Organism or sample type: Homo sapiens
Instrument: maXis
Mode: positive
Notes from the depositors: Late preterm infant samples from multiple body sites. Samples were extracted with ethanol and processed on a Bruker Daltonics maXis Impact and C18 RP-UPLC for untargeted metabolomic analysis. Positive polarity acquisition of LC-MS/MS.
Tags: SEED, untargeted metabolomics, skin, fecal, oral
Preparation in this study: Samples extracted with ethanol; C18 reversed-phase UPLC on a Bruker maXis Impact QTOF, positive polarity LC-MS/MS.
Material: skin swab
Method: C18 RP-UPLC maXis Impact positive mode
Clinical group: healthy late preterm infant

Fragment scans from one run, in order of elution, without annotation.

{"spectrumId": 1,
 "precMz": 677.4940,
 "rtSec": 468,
 "mzs": [677.4933,365.1440,337.1108,366.1472,338.1159],
 "intensities": [1.00,0.95,0.56,0.18,0.07]}

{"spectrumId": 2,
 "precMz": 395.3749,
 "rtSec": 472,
 "mzs": [159.1198,145.1041,395.3739,133.1034,147.1202,109.1036,95.0879,131.0881,199.1519,173.1354,157.1057,105.0719,213.1652,161.1350,107.0891,255.2146,119.0887,123.1187,185.1353,81.0729,121.1045,117.0720,241.2004,146.1092,137.1358,135.1210,187.1532,143.0870],
 "intensities": [1.00,0.90,0.51,0.47,0.39,0.26,0.25,0.24,0.24,0.20,0.18,0.17,0.17,0.16,0.16,0.14,0.14,0.14,0.13,0.13,0.12,0.12,0.11,0.11,0.10,0.10,0.09,0.09]}

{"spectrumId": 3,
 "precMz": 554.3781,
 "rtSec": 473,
 "mzs": [554.3839,551.3668,551.4130],
 "intensities": [1.00,0.10,0.05]}

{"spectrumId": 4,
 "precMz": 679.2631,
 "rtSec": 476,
 "mzs": [365.1428,337.1105,677.4927,366.1480,338.1096],
 "intensities": [1.00,0.46,0.34,0.25,0.08]}

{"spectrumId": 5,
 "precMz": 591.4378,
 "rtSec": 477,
 "mzs": [411.3705,589.4395,412.3734,413.3757],
 "intensities": [1.00,0.65,0.38,0.04]}

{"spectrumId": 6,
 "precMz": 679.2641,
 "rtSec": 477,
 "mzs": [365.1432,677.4934,337.1107,366.1450,338.1149],
 "intensities": [1.00,0.66,0.44,0.22,0.12]}

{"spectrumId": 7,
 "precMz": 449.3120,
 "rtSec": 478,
 "mzs": [449.3112,447.3191],
 "intensities": [1.00,0.04]}

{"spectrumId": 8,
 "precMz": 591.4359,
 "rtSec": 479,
 "mzs": [411.3694,589.4393,412.3733,591.4346],
 "intensities": [1.00,0.61,0.33,0.06]}

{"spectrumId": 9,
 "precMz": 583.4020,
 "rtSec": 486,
 "mzs": [583.4019,483.3745,558.0280,581.3629,227.1327,580.4019,133.0853,580.3624,581.3076,135.0858],
 "intensities": [1.00,0.08,0.08,0.06,0.05,0.04,0.04,0.04,0.04,0.04]}

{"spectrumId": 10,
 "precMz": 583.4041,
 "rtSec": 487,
 "mzs": [583.4036,483.3808,581.4116,558.0207,267.1659,133.0887],
 "intensities": [1.00,0.09,0.05,0.04,0.04,0.04]}

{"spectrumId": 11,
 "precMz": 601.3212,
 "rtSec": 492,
 "mzs": [601.3228,315.1018,545.2592,527.2478,259.0388,179.0714,499.2518,471.1842,316.1046,528.2513,501.2663,443.1877,546.2635,500.2560,260.0409,472.1831,445.2072,197.0809,177.0320,159.0211,427.1972,415.1223,599.4157],
 "intensities": [1.00,0.42,0.18,0.16,0.14,0.11,0.10,0.10,0.07,0.06,0.05,0.04,0.03,0.03,0.02,0.02,0.02,0.02,0.02,0.02,0.02,0.02,0.02]}

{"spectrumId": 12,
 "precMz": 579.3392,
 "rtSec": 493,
 "mzs": [262.9995,180.9928,235.0042,244.9893,319.0658,264.0034,162.9835,449.2005,219.0061,237.0572,393.1369,199.0037,375.1244,281.0108,152.9960,291.0628,293.1185],
 "intensities": [1.00,0.54,0.38,0.17,0.15,0.11,0.10,0.09,0.09,0.08,0.07,0.06,0.06,0.05,0.05,0.04,0.04]}

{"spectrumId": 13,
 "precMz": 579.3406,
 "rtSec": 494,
 "mzs": [262.9995,180.9924,235.0042,244.9888,319.0629,237.0567,264.0035,449.1998,162.9806,199.0035,216.9934,219.0085,152.9975,375.1271,393.1372,293.1193],
 "intensities": [1.00,0.47,0.28,0.17,0.13,0.11,0.08,0.08,0.08,0.08,0.07,0.07,0.07,0.06,0.05,0.04]}

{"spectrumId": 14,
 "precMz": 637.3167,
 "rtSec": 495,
 "mzs": [581.2523,637.3154,393.0939,582.2560,525.1897,337.0286,526.1897,147.1187,583.2559,394.0972,239.0514,469.1272],
 "intensities": [1.00,0.42,0.35,0.34,0.26,0.25,0.08,0.07,0.06,0.06,0.05,0.05]}

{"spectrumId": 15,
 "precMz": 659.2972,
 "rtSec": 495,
 "mzs": [659.2970,657.4640,601.3346],
 "intensities": [1.00,0.07,0.02]}

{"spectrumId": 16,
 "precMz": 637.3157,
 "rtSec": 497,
 "mzs": [581.2527,393.0929,637.3173,582.2560,525.1898,337.0289,526.1913,147.1193,394.0969,583.2593,469.1258,239.0500],
 "intensities": [1.00,0.40,0.33,0.33,0.32,0.28,0.11,0.07,0.06,0.06,0.06,0.04]}

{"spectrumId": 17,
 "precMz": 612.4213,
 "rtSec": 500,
 "mzs": [612.4230,609.4129,317.1752],
 "intensities": [1.00,0.05,0.05]}

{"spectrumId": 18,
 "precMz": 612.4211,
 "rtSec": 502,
 "mzs": [612.4220,609.4163,317.1787,609.9201,315.0991,531.2222],
 "intensities": [1.00,0.04,0.03,0.03,0.03,0.02]}

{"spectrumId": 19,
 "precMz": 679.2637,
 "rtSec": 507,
 "mzs": [365.1417,337.1091,366.1455,338.1123],
 "intensities": [1.00,0.44,0.21,0.08]}

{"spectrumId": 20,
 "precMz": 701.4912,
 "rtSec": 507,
 "mzs": [701.4932,699.4632,365.1440],
 "intensities": [1.00,0.05,0.04]}

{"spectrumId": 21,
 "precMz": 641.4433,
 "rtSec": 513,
 "mzs": [641.4427,325.2014,337.1091,639.3856,175.1366,638.4171,639.4278],
 "intensities": [1.00,0.03,0.03,0.02,0.02,0.02,0.02]}

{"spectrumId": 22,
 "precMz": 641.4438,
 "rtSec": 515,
 "mzs": [641.4439,325.2042,639.4332,337.1086,638.4379,117.0902,639.3850],
 "intensities": [1.00,0.03,0.02,0.02,0.02,0.02,0.01]}

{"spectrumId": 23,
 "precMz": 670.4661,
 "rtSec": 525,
 "mzs": [670.4625,667.4152,668.4124,667.5125,365.1420],
 "intensities": [1.00,0.06,0.05,0.04,0.03]}

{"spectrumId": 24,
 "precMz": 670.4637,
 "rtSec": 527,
 "mzs": [670.4644,667.4072,668.4088,117.0909],
 "intensities": [1.00,0.04,0.02,0.01]}

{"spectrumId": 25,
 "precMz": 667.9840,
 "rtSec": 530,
 "mzs": [337.1187,365.1375,664.4622,665.4355,338.1107,447.2972,175.1284],
 "intensities": [1.00,0.79,0.75,0.75,0.63,0.63,0.61]}

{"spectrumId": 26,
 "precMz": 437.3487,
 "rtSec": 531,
 "mzs": [437.3477,419.3296,189.1666,281.1988],
 "intensities": [1.00,0.03,0.02,0.02]}

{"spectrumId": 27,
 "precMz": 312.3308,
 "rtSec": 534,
 "mzs": [149.0611,312.3300,105.0348,135.0814,116.9735,139.9883,149.0984],
 "intensities": [1.00,0.71,0.30,0.10,0.08,0.06,0.05]}

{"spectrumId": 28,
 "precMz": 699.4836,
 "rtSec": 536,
 "mzs": [699.4854,337.1122,697.4622,99.0822],
 "intensities": [1.00,0.04,0.03,0.03]}

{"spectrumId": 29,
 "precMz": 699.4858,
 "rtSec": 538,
 "mzs": [699.4858,337.1142,117.0899,697.4340,389.2568,447.3028,384.3291],
 "intensities": [1.00,0.04,0.03,0.02,0.02,0.01,0.01]}

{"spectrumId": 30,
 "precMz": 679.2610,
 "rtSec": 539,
 "mzs": [365.1410,337.1088,366.1457,338.1112,175.1356],
 "intensities": [1.00,0.43,0.24,0.08,0.04]}

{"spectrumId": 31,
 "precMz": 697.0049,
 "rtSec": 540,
 "mzs": [337.1045,693.4747,695.4794,389.2505,157.1081,313.2049],
 "intensities": [1.00,0.99,0.83,0.76,0.63,0.57]}

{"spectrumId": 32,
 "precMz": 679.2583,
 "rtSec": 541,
 "mzs": [365.1409,337.1087,366.1459,338.1139],
 "intensities": [1.00,0.53,0.30,0.14]}

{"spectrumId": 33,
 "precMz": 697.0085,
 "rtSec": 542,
 "mzs": [337.1104,693.4670,401.3474,694.4566,505.3435,384.3304,665.6044,186.1255,447.3011,175.1370,157.1089],
 "intensities": [1.00,0.98,0.76,0.73,0.69,0.68,0.61,0.60,0.58,0.53,0.49]}

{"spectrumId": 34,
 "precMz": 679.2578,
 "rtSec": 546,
 "mzs": [365.1410,337.1079,366.1437,645.6375,381.3878,338.1138,646.6420],
 "intensities": [1.00,0.39,0.20,0.17,0.13,0.09,0.05]}

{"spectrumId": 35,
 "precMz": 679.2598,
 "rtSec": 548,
 "mzs": [365.1395,337.1087,366.1433,381.3889,645.6360,338.1111],
 "intensities": [1.00,0.47,0.18,0.13,0.11,0.08]}

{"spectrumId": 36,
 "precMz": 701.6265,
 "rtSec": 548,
 "mzs": [384.3303,699.4825,401.3599,698.4733,699.9879,698.9763,665.6047,385.3318,402.3641,666.6130,355.3037,365.1445,117.0920,175.1338,682.6124],
 "intensities": [1.00,0.62,0.44,0.42,0.36,0.35,0.30,0.21,0.12,0.10,0.08,0.06,0.06,0.05,0.04]}

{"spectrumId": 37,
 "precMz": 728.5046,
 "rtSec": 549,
 "mzs": [728.5063,725.8408,725.5049,726.1746,726.5045,726.8318,215.1462,389.2567,679.4495,175.1315],
 "intensities": [1.00,0.26,0.24,0.16,0.09,0.04,0.02,0.02,0.02,0.02]}

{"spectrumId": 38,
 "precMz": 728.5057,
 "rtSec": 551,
 "mzs": [728.5050,725.8392,725.5066,726.1730,726.5046,726.8488,175.1359,447.2938,621.4202,563.3748,389.2563,157.1251,233.1749,331.2111,505.3339],
 "intensities": [1.00,0.11,0.10,0.07,0.05,0.02,0.02,0.01,0.01,0.01,0.01,0.01,0.01,0.01,0.01]}

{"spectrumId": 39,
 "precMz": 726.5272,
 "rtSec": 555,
 "mzs": [337.1073,115.0765,505.3441,447.2989,117.0930,175.1342,554.3875,563.3814,621.4261],
 "intensities": [1.00,0.50,0.29,0.28,0.28,0.27,0.24,0.21,0.21]}

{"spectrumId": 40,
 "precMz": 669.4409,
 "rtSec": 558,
 "mzs": [669.4391,667.4119,646.4363,646.9368,337.1136],
 "intensities": [1.00,0.16,0.11,0.09,0.04]}

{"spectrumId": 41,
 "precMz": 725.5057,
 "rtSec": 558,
 "mzs": [725.5040,337.1093,723.4001,117.0942,505.3507,409.2719,115.0757,621.4314,563.3976,380.7494],
 "intensities": [1.00,0.24,0.22,0.12,0.09,0.09,0.07,0.07,0.07,0.07]}

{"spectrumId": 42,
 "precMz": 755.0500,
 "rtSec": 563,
 "mzs": [389.2528,337.1053,679.4783,505.3371,117.0913,447.3062,175.1352,186.1235,621.4271],
 "intensities": [1.00,0.85,0.82,0.69,0.67,0.64,0.64,0.52,0.43]}

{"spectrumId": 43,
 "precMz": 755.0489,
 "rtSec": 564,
 "mzs": [389.2568,186.1276,506.3369,505.3401,337.1091,447.2946,621.4318,738.5186,737.5104,563.3751,157.1274],
 "intensities": [1.00,0.86,0.80,0.70,0.62,0.62,0.62,0.62,0.59,0.53,0.51]}

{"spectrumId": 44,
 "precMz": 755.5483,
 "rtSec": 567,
 "mzs": [505.3409,447.2946,621.4255,563.3669,115.0743,117.0901],
 "intensities": [1.00,0.94,0.78,0.70,0.67,0.62]}

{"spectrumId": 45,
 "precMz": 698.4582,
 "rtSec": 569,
 "mzs": [698.4583,675.4612,384.3357,337.1049,282.2821,695.4741,675.9620],
 "intensities": [1.00,0.09,0.09,0.06,0.06,0.06,0.05]}

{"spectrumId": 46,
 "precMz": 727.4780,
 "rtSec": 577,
 "mzs": [727.4787,725.8406,725.5044,108.0879,175.1320,505.3373,157.1252,137.1073,429.2839,704.9833,704.4749],
 "intensities": [1.00,0.52,0.37,0.11,0.09,0.07,0.07,0.06,0.06,0.06,0.06]}

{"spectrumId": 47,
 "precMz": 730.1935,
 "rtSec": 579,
 "mzs": [727.4736,727.9775,728.4857,108.0872,117.0909,175.1304,704.4691,115.0776,505.3270,563.3845,157.1222,186.1251,137.1068],
 "intensities": [1.00,0.69,0.43,0.12,0.11,0.10,0.09,0.09,0.07,0.07,0.06,0.05,0.05]}

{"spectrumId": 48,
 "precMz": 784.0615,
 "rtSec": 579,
 "mzs": [337.1092,175.1342,505.3418,447.3011,563.3928,313.2042,157.1067,233.1785],
 "intensities": [1.00,0.96,0.91,0.87,0.71,0.54,0.51,0.51]}

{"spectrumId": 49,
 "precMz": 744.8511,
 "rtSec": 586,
 "mzs": [744.8496,87.0461,117.0928,664.0562,447.3014],
 "intensities": [1.00,0.11,0.08,0.06,0.06]}

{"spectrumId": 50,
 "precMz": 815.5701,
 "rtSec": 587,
 "mzs": [815.5677,679.4737,447.2968,337.1105,157.1076,505.3378,795.5416,563.3722,197.1162,737.5049,233.1803,331.2100],
 "intensities": [1.00,0.02,0.02,0.02,0.02,0.02,0.01,0.01,0.01,0.01,0.01,0.01]}

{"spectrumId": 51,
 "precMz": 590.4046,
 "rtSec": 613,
 "mzs": [590.0700,590.4045,590.7390,589.3990,589.7271,590.8041,589.9968,590.6662],
 "intensities": [1.00,0.96,0.55,0.10,0.09,0.04,0.03,0.03]}
